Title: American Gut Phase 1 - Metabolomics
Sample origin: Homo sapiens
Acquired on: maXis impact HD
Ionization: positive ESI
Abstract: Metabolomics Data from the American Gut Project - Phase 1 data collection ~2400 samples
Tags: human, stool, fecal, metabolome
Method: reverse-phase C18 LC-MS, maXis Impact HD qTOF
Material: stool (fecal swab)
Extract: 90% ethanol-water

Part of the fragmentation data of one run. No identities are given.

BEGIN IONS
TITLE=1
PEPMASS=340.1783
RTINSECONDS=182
133.0906 1
144.0770 1
145.0121 1
161.0590 1
167.9962 1
186.0633 1
191.0539 1
196.0840 1
205.0695 1
219.0810 1
251.0805 1
265.2468 1
315.6630 1
316.7072 1
335.9915 1
338.1725 3
338.6743 1
340.1783 100
END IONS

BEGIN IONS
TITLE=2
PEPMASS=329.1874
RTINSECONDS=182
89.0582 100
122.0634 9
133.0847 43
134.0912 5
144.0770 34
166.0898 38
173.0835 5
175.0967 4
177.1111 34
178.1170 5
188.1010 19
210.1183 7
221.1398 4
283.1694 7
309.1963 8
329.1888 11
END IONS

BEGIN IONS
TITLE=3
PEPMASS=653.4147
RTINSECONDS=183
87.0433 7
89.0585 91
131.0699 5
133.0849 100
134.0886 8
175.0948 4
177.1118 32
221.1365 8
265.1638 4
635.3857 77
636.3885 22
653.4144 83
END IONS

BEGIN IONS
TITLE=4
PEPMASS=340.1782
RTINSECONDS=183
89.0585 2
90.0632 1
117.0895 1
133.0856 1
144.0750 2
145.0872 1
166.0891 1
177.1082 1
189.0385 1
233.0655 1
316.1620 1
337.1725 1
337.6604 1
338.1732 2
338.6696 2
340.1780 100
END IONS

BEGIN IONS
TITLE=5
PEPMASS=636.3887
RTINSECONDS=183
87.0430 12
89.0583 78
131.0710 7
133.0844 100
134.0883 9
175.0946 8
177.1111 48
178.1148 6
219.1210 6
221.1370 17
265.1630 15
309.1865 10
353.2185 7
397.2405 6
591.3595 5
636.3895 44
END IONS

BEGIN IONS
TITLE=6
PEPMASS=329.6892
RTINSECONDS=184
87.0444 6
89.0585 100
122.0566 6
123.0768 5
133.0852 77
135.0866 4
144.0767 76
164.0421 6
166.0889 59
173.0767 5
177.1111 23
188.1016 27
202.9056 4
210.1161 9
211.1199 5
221.1370 7
265.1640 5
266.1128 5
END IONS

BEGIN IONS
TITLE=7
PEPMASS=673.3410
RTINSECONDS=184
613.3431 12
614.3452 7
671.3472 100
673.3412 43
END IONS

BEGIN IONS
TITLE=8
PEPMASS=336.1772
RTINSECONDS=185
87.0415 26
89.0590 100
133.0827 46
145.0196 17
151.0639 23
166.0915 60
188.1068 37
189.0423 41
233.0724 25
240.1192 21
251.0830 34
259.0820 19
262.1117 18
277.0905 25
315.1616 33
315.6630 26
321.1216 22
329.1891 25
END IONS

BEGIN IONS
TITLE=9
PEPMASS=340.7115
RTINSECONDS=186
80.0535 12
87.0426 6
89.0584 100
90.0619 5
102.0676 13
124.0797 21
133.0849 71
146.0914 12
155.0984 19
177.1109 33
221.1369 11
END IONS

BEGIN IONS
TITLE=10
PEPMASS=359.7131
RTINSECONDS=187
89.0584 100
133.0839 39
144.0754 41
145.0158 14
163.0286 10
166.0897 44
177.1118 16
188.1022 34
196.0846 15
210.1136 23
218.1012 14
221.1430 14
232.1299 11
233.0684 22
277.0945 15
337.1714 36
337.6781 17
351.2000 37
END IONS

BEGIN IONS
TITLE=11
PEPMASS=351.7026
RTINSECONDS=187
89.0584 100
90.0614 6
107.0693 5
122.0634 5
133.0844 74
144.0766 79
166.0895 64
177.1109 27
188.1031 39
210.1171 15
217.1048 8
221.1372 16
232.1295 6
309.1921 4
END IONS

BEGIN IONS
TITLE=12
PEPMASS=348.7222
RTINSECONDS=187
89.0583 100
102.0660 8
124.0789 5
133.0849 72
144.0753 12
146.0956 5
155.1024 6
166.0887 20
177.1115 34
178.1125 6
188.1036 18
199.1232 7
210.1156 12
221.1382 13
243.1477 5
265.1642 5
347.1731 7
END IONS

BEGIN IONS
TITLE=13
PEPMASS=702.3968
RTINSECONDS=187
701.3941 100
702.3972 35
END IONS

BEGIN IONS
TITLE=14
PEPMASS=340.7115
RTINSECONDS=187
80.0538 26
87.0414 8
89.0585 100
102.0674 21
111.0707 4
124.0797 17
133.0848 97
134.0885 7
146.0939 10
155.0985 31
177.1108 39
199.1259 7
221.1362 10
265.1622 5
END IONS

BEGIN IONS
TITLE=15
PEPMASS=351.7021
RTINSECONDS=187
89.0579 100
90.0627 12
133.0847 53
134.0873 5
144.0763 43
166.0904 57
173.0806 6
177.1101 30
188.1028 35
210.1154 6
221.1380 5
END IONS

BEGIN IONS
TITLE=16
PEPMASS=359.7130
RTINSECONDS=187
89.0581 100
133.0841 54
144.0761 37
166.0894 25
177.1108 26
188.1038 32
189.0418 12
196.0834 12
207.0510 25
210.1179 28
227.1009 12
232.1270 26
233.0712 24
240.1072 20
254.1439 14
277.0930 20
337.1674 28
351.2025 55
END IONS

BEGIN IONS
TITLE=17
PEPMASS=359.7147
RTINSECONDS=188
89.0578 100
133.0845 38
144.0758 22
166.0874 38
177.1097 18
188.1030 26
189.0426 14
210.1167 17
221.1377 21
232.1309 17
233.0676 18
251.0773 10
254.1414 13
277.1007 11
321.1243 13
337.1706 29
351.1998 17
351.7047 12
END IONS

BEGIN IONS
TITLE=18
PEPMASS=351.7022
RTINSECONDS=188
89.0582 100
133.0854 52
144.0748 61
166.0887 33
177.1104 14
187.1042 4
188.1004 12
210.1113 11
211.1213 4
221.1408 13
232.1261 6
252.9154 7
265.1609 5
283.1718 6
303.1350 4
331.1647 6
END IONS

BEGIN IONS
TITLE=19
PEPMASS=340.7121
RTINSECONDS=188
80.0530 17
87.0417 12
89.0582 98
102.0666 18
124.0805 30
133.0853 100
134.0889 11
146.0907 7
155.0984 17
177.1129 33
186.1183 4
199.1218 6
221.1388 11
END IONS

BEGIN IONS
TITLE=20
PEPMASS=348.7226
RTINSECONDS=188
87.0431 18
89.0581 100
90.0634 10
103.0374 21
124.0806 14
133.0848 71
134.0859 9
144.0775 20
146.0937 10
155.0980 13
166.0928 7
177.1109 57
188.1027 28
199.1216 17
221.1321 11
265.1593 6
333.1789 6
347.1663 7
END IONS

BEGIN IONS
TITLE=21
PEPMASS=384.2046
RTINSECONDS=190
89.0579 5
133.0842 4
144.0771 4
166.0888 5
167.0975 1
177.1105 3
188.1026 2
207.0558 1
210.1130 2
232.1311 1
233.0696 1
311.1457 1
351.2165 1
373.2113 2
373.7137 4
381.6985 6
382.1979 3
384.2042 100
END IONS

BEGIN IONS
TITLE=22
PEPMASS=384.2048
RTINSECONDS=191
89.0587 5
133.0825 5
134.0865 1
144.0776 5
166.0898 2
188.1008 3
189.0443 1
232.1273 1
233.0739 1
254.1354 1
296.8125 1
373.2122 1
373.7162 3
381.1958 1
381.6990 5
382.2076 1
382.6954 1
384.2045 100
END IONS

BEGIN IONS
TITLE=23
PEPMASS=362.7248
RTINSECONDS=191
80.0534 8
89.0582 100
90.0614 4
102.0667 21
111.0717 5
124.0807 20
133.0858 75
146.0939 17
155.0984 27
168.1072 8
177.1120 46
199.1226 8
221.1378 10
END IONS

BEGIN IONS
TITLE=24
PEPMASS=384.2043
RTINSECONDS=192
89.0579 4
133.0842 5
134.0649 1
144.0752 5
166.0891 6
176.8933 1
178.1163 1
188.1024 1
196.0753 1
210.1129 3
251.0837 1
265.1666 1
318.9580 1
341.0209 1
373.2073 4
373.7314 1
381.6944 7
384.2053 100
END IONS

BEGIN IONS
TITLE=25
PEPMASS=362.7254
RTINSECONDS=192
80.0529 11
87.0438 9
89.0582 100
90.0623 6
102.0678 9
124.0806 19
133.0853 72
142.0904 4
146.0926 18
155.1007 15
177.1109 31
199.1275 5
221.1370 11
END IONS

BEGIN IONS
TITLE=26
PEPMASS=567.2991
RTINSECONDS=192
89.0567 1
107.0711 1
133.0854 2
140.0675 1
143.0639 1
177.1051 1
179.1205 1
233.0361 1
264.1136 1
365.1782 1
396.1934 1
497.9231 1
507.2710 1
509.3160 1
547.3395 1
559.2930 1
559.8389 1
567.2982 100
END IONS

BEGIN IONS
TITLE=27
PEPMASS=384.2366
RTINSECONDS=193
80.0531 21
87.0427 5
89.0582 100
90.0616 4
102.0671 29
117.0924 4
124.0783 16
133.0850 95
134.0919 6
146.0916 7
155.0985 31
177.1112 57
199.1246 21
221.1382 15
265.1653 5
END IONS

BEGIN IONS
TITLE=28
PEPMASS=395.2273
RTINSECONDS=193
80.0532 5
87.0420 6
89.0588 100
124.0790 5
133.0849 98
134.0880 9
144.0771 45
155.0974 6
166.0882 34
175.0954 6
177.1118 42
178.1154 5
188.1019 23
210.1144 17
221.1373 12
232.1285 17
384.2317 6
395.2310 9
END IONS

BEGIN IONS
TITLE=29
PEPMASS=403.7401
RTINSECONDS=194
89.0584 100
90.0626 12
133.0848 59
144.0754 22
166.0892 28
177.1128 28
188.1026 35
189.0435 9
210.1141 21
221.1383 16
232.1295 25
233.0748 9
251.0826 9
254.1432 21
284.1371 9
381.1991 10
395.2238 37
395.7229 17
END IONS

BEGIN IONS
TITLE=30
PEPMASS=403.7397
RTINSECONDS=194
80.0531 12
87.0451 8
89.0595 100
90.0647 11
133.0856 78
144.0720 30
166.0890 33
177.1126 36
183.0721 12
188.1010 20
189.0503 8
218.0256 11
232.1307 14
262.1227 9
381.2002 10
384.2297 14
395.2272 34
395.7311 8
END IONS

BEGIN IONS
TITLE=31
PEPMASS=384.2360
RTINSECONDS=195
80.0543 13
89.0585 100
102.0665 30
111.0716 8
124.0797 15
133.0853 97
134.0876 5
146.0951 16
155.0985 41
168.1071 6
177.1115 68
199.1251 9
221.1376 24
265.1667 8
283.1720 4
END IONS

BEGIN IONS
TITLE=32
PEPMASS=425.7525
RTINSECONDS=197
89.0584 91
133.0848 100
144.0755 45
166.0891 30
177.1115 37
188.1028 49
189.0407 8
210.1146 32
221.1362 13
232.1282 32
243.1473 8
254.1466 24
276.1566 14
309.1957 10
403.7107 12
417.2378 77
417.7445 18
418.2482 15
END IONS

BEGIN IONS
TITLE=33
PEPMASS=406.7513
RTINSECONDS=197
80.0537 15
87.0428 7
89.0588 100
102.0663 19
107.0678 5
124.0803 17
131.0697 10
133.0844 97
134.0897 11
146.0908 9
155.0981 48
177.1111 64
199.1256 9
221.1397 13
239.1477 4
243.1514 8
309.1878 5
END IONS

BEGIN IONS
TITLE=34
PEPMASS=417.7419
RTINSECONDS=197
87.0419 16
89.0583 100
90.0640 7
124.0809 6
131.0676 7
133.0853 72
134.0879 9
144.0755 28
166.0895 75
177.1122 28
188.1022 48
195.1233 6
199.1261 9
210.1212 21
232.1290 12
254.1464 13
265.1624 7
276.1578 11
END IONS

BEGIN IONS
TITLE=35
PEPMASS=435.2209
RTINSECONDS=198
89.0587 52
103.0331 16
133.0849 38
155.0963 8
155.1124 10
166.0890 15
177.1112 12
188.1024 11
189.0430 10
195.0959 11
199.0948 7
205.0675 9
221.1413 8
225.7647 9
409.9552 8
432.2137 15
433.2066 15
435.2234 100
END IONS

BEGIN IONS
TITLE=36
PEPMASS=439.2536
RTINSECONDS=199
89.0584 94
90.0607 7
117.0905 6
133.0853 100
144.0762 30
155.0970 8
166.0890 51
177.1119 38
188.1033 55
199.1245 18
210.1161 23
221.1403 24
232.1293 14
243.1531 9
254.1403 11
265.1637 6
437.2351 6
439.2527 17
END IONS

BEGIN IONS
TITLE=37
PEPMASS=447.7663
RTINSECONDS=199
87.0412 10
89.0579 100
90.0623 11
133.0846 67
144.0757 47
166.0874 28
177.1124 39
188.1044 42
210.1188 40
232.1320 37
254.1422 23
265.1704 10
276.1538 12
428.2582 12
436.7705 17
437.3793 10
439.2516 61
439.7570 18
END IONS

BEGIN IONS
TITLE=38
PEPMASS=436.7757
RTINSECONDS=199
89.0578 100
90.0620 5
102.0665 9
124.0833 12
133.0850 71
144.0775 26
166.0905 11
177.1116 45
188.1034 8
199.1244 9
210.1177 11
221.1402 18
232.1319 16
243.1504 5
265.1617 10
287.1432 5
428.2668 7
435.2242 31
END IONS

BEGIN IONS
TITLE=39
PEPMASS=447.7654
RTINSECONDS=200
89.0578 100
98.0443 11
133.0858 68
134.0912 12
144.0747 11
166.0882 20
173.0760 14
177.1127 14
188.1033 35
210.1171 33
221.1424 10
232.1302 23
252.1702 11
254.1377 19
261.1277 9
276.1550 10
439.2519 57
439.7505 16
END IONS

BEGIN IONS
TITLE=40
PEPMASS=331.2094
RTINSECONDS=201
89.0555 2
125.0532 1
154.9441 2
172.9384 1
202.1242 2
207.1297 2
230.7417 2
233.0650 2
245.1890 1
255.1081 2
265.0576 2
277.0945 3
290.8860 2
293.0449 2
294.1916 1
329.1899 12
331.2075 100
END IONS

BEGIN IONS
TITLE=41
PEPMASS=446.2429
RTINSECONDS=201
89.0585 100
103.0384 26
133.0846 45
144.0784 13
151.0714 21
158.9933 13
166.0882 16
177.1089 23
188.1053 18
189.0459 14
199.1229 12
207.0607 12
221.1381 12
298.1728 12
406.9734 12
436.7763 14
439.2537 41
446.2394 14
END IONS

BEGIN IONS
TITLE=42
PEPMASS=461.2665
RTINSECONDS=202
87.0429 14
89.0580 100
124.0792 10
133.0847 89
134.0887 7
144.0771 27
155.0961 16
166.0893 47
177.1124 52
188.1038 35
199.1272 14
210.1170 18
221.1402 17
232.1276 23
243.1505 10
353.2156 7
450.2743 15
461.2721 11
END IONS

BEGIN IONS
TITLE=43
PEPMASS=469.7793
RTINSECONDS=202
89.0579 82
124.0791 21
133.0855 90
144.0766 35
166.0882 44
177.1113 100
188.1033 47
189.0449 12
210.1143 17
221.1353 31
232.1286 19
254.1436 28
276.1500 17
277.0940 22
287.1538 13
458.7929 16
461.2621 56
461.7669 33
END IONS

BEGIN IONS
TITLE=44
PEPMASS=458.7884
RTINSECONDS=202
80.0543 6
89.0593 100
124.0815 8
131.0686 9
133.0849 70
155.0968 11
166.0858 18
175.0978 7
177.1105 42
188.1029 15
199.1220 7
210.1121 13
221.1387 19
232.1300 14
243.1499 9
254.1453 7
287.1774 8
457.2310 23
END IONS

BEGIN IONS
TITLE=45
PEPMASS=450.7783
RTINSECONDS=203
80.0531 12
87.0405 9
89.0576 62
103.0406 7
111.0732 8
124.0796 25
132.0404 7
133.0851 100
155.0975 11
168.1063 9
177.0587 7
177.1120 33
199.1196 18
205.0799 7
221.1413 14
222.1600 8
375.1833 7
449.2728 8
END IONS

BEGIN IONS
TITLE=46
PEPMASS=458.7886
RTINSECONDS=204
89.0582 80
102.0677 15
103.0371 48
124.0876 13
133.0835 65
144.0763 15
146.0908 13
166.0909 13
175.0946 12
177.1122 100
188.1042 28
199.1265 11
210.1126 13
214.1279 9
221.1475 10
276.1718 9
450.2730 22
457.2402 19
END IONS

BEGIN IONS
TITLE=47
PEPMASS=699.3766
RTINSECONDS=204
111.0772 7
131.0842 5
158.0914 5
166.0901 5
259.0733 5
265.2881 4
269.0526 5
380.2217 5
399.4328 5
472.0400 4
472.3470 4
606.0789 5
615.8121 5
644.2643 5
667.8057 4
687.2088 4
696.4353 11
699.3756 100
END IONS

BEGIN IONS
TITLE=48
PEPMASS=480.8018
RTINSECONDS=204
87.0410 8
89.0583 100
133.0838 79
134.0867 14
144.0777 26
166.0895 36
177.1127 73
188.1039 14
199.0977 8
199.1249 19
210.1159 36
221.1399 15
222.1425 8
232.1277 19
265.1600 13
472.2897 10
479.2499 79
480.7998 9
END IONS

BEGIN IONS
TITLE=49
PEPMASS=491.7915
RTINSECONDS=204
89.0579 74
133.0860 100
144.0766 34
166.0890 29
177.1106 52
188.0988 23
207.0510 10
210.1186 22
218.1020 19
221.1361 29
232.1272 21
265.1604 22
276.1499 11
298.1706 12
347.9722 14
480.8028 15
483.2798 64
483.7810 40
END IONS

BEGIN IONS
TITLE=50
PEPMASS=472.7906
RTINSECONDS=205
80.0538 16
87.0426 10
89.0585 94
90.0618 4
102.0684 17
124.0795 18
133.0848 100
146.0930 16
155.0985 30
168.0549 4
175.0914 4
177.1117 59
178.1098 6
199.1230 16
221.1380 23
265.1653 6
390.3062 4
441.2694 4
END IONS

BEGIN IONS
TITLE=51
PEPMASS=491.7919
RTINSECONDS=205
89.0593 53
113.0619 15
124.0811 15
133.0852 100
166.0881 77
177.1101 69
188.1032 35
199.1287 19
210.1134 27
221.1371 29
232.1325 17
276.1555 15
447.2429 15
480.7950 15
481.3022 20
483.2774 86
483.7873 50
491.7974 27
END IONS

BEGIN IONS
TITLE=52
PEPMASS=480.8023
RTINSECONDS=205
87.0419 14
89.0587 95
102.0645 14
131.0685 34
133.0853 100
144.0793 46
146.0924 16
166.0914 21
177.1113 60
188.1023 14
199.1230 15
210.1100 15
221.1363 22
243.1512 40
254.1404 16
265.1625 16
266.1629 13
479.2461 40
END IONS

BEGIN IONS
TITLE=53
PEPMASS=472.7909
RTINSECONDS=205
80.0542 12
87.0417 15
89.0586 69
90.0602 7
102.0679 9
131.0690 6
133.0843 100
155.0981 43
159.0748 6
161.1140 7
168.1058 11
177.1107 35
199.1201 7
210.1110 8
221.1400 33
241.1538 6
265.1625 11
471.1662 6
END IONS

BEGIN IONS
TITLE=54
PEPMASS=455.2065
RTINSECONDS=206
102.0688 12
147.0625 10
161.0584 13
187.1264 11
195.0898 10
214.9698 10
252.0476 11
259.1507 15
272.1188 10
273.1094 12
315.1287 11
322.1591 11
326.1414 10
342.1028 13
409.1979 51
410.1988 17
437.1920 13
455.2027 100
END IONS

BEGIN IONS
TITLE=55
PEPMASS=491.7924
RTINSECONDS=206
80.0520 16
89.0585 100
131.0669 16
133.0839 43
144.0730 24
155.0988 20
166.0901 27
177.1104 38
178.1139 22
188.1011 18
210.1143 28
217.1032 13
221.1441 19
232.1311 52
235.1157 16
276.1501 13
480.8184 17
483.2787 43
END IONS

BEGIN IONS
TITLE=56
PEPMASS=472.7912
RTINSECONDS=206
87.0450 17
89.0584 100
102.0669 19
124.0769 27
133.0835 47
152.0964 10
155.1007 15
166.0924 12
177.1106 73
221.1378 22
244.1574 9
351.2131 11
395.1440 10
402.6773 11
426.8666 13
446.8936 11
470.3329 12
471.0300 10
END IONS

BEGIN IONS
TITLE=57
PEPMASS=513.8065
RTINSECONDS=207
89.0584 100
133.0842 86
144.0756 39
166.0882 18
177.1102 72
188.1007 24
189.0442 11
210.1159 18
221.1351 12
232.1357 14
254.1381 15
276.1583 17
329.1520 11
494.2708 11
503.3163 15
505.2945 79
505.7939 18
513.8043 45
END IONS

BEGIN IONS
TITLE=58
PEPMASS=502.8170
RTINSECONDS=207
80.0536 8
89.0587 100
124.0821 8
133.0849 94
144.0739 22
166.0907 16
177.1092 60
178.1165 7
188.1027 29
199.1267 9
208.2126 12
210.1154 30
221.1357 17
232.1287 18
243.1528 11
265.1629 10
276.1517 10
501.2658 30
END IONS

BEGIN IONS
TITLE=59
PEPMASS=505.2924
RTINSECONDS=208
89.0582 100
102.0677 8
124.0801 8
131.0713 8
133.0851 88
144.0748 32
155.0993 8
166.0893 47
177.1113 81
188.1015 33
199.1294 19
210.1163 36
221.1358 21
232.1274 38
254.1411 8
353.2130 12
494.3024 13
502.2597 9
END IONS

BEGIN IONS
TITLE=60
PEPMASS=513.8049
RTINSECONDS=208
89.0567 85
103.0388 13
133.0848 98
144.0779 23
177.1098 75
188.1061 28
210.1154 46
221.1434 23
232.1277 31
254.1424 17
449.2014 13
472.2858 17
502.8140 18
505.2924 100
505.5919 18
505.7910 32
512.2665 15
513.8013 57
END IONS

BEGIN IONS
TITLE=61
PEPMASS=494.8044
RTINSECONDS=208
80.0527 15
87.0413 8
89.0584 95
102.0646 12
117.0749 6
124.0795 7
133.0845 100
134.0864 7
141.0229 5
146.0930 10
155.0667 6
155.0972 27
164.1063 6
177.1102 52
199.1240 24
221.1364 39
232.1265 5
234.1451 5
END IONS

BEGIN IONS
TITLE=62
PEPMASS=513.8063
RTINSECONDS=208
89.0578 82
117.0881 11
133.0844 100
144.0768 22
151.0644 13
166.0881 18
177.1117 47
188.1024 20
199.1255 26
221.1350 30
232.1275 21
235.1101 11
494.2959 19
503.3092 20
505.2926 29
505.7975 30
506.2957 22
512.2476 12
END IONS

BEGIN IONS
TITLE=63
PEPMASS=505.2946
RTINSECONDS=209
89.0584 86
103.0777 10
133.0852 100
144.0769 23
155.0987 14
166.0865 26
177.1111 40
181.0613 9
188.1010 27
199.1275 14
221.1362 17
232.1302 19
244.1545 9
283.1718 12
364.9976 11
397.2451 14
437.1578 9
455.1972 9
END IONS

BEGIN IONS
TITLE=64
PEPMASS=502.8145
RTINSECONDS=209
80.0546 14
89.0583 61
103.0379 37
117.0893 12
133.0844 100
144.0724 15
155.1016 16
166.0902 10
177.1122 61
188.1033 20
190.1120 9
199.1265 11
210.1175 22
221.1515 21
241.3040 10
243.1533 10
309.1850 15
501.2565 10
END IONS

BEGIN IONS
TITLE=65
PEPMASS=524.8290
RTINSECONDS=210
80.0521 11
89.0589 100
131.0694 8
133.0849 94
134.0890 17
144.0774 34
155.0961 16
166.0904 28
177.1120 54
188.1024 9
199.1286 14
210.1132 34
221.1398 16
222.1238 9
232.1312 13
254.1487 10
265.1588 9
523.2767 84
END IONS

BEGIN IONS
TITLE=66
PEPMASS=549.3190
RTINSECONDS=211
89.0586 91
102.0666 11
124.0824 10
133.0838 100
144.0771 12
155.0973 10
166.0853 16
177.1103 24
188.1029 34
210.1156 22
221.1347 13
232.1309 34
243.1502 10
254.1427 18
546.2856 16
546.7989 15
547.3388 12
549.3149 20
END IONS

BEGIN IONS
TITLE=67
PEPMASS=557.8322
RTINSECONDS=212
89.0579 25
90.0616 18
133.0837 41
144.0793 30
166.0890 17
177.1087 23
210.1152 28
211.1121 11
221.1381 16
232.1325 17
320.6840 12
546.8433 14
549.3198 100
549.8193 52
550.8286 15
555.3547 15
555.8543 13
557.8318 91
END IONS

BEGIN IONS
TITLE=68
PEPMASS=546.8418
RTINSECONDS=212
87.0418 18
89.0575 89
131.0694 17
133.0846 65
144.0741 25
155.0979 17
166.0917 10
177.1117 49
188.1016 22
199.1243 22
210.1185 34
221.1355 34
232.1246 20
243.1476 17
254.1358 13
265.1637 19
472.2729 8
545.2849 100
END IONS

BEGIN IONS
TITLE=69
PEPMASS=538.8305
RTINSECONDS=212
80.0538 9
87.0406 15
89.0580 100
133.0849 90
142.0910 9
144.0728 9
146.0974 11
155.0988 22
175.0941 9
177.1111 56
199.1241 18
221.1370 21
243.1466 8
265.1631 20
301.8263 7
529.3392 7
535.8115 8
537.3257 7
END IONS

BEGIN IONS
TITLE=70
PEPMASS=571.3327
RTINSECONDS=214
80.0539 13
89.0584 96
133.0839 100
144.0754 31
166.0878 33
177.1100 53
188.0994 23
210.1169 29
221.1370 19
232.1263 33
243.1482 21
254.1426 27
265.1669 12
276.1557 19
567.7938 20
568.3091 27
569.3555 13
571.3333 18
END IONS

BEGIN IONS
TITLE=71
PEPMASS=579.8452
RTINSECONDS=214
89.0583 88
90.0604 17
133.0835 68
135.0888 13
144.0750 25
144.1697 13
166.0959 17
177.1124 24
193.0471 12
210.1176 18
232.1287 42
254.1403 15
276.1573 15
569.3575 23
571.3361 62
571.8348 41
577.3680 27
579.8445 100
END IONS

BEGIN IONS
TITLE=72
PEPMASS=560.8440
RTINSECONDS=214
87.0427 23
88.0468 7
89.0579 58
102.0664 10
131.0707 6
133.0853 100
134.0874 9
144.0766 5
155.0980 33
168.1066 5
177.1113 50
188.1047 7
199.1248 34
200.1272 8
221.1364 38
243.1534 22
265.1673 17
485.3025 6
END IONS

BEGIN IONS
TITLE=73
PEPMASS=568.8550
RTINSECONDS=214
89.0580 100
124.0796 12
133.0837 96
134.0900 9
144.0771 10
166.0905 12
177.1112 72
188.1015 16
210.1161 12
221.1380 38
232.1321 16
243.1497 11
254.1421 23
276.1576 10
309.1902 10
507.2976 11
567.2974 67
568.8503 14
END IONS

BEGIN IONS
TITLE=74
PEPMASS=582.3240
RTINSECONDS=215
89.0582 10
133.0851 7
166.0870 2
177.1108 7
188.1049 3
193.0478 2
210.1166 3
254.1416 6
276.1548 2
301.1485 2
342.6991 2
501.2601 2
571.3377 12
571.8320 9
572.8355 2
579.8476 15
580.3456 9
582.3269 100
END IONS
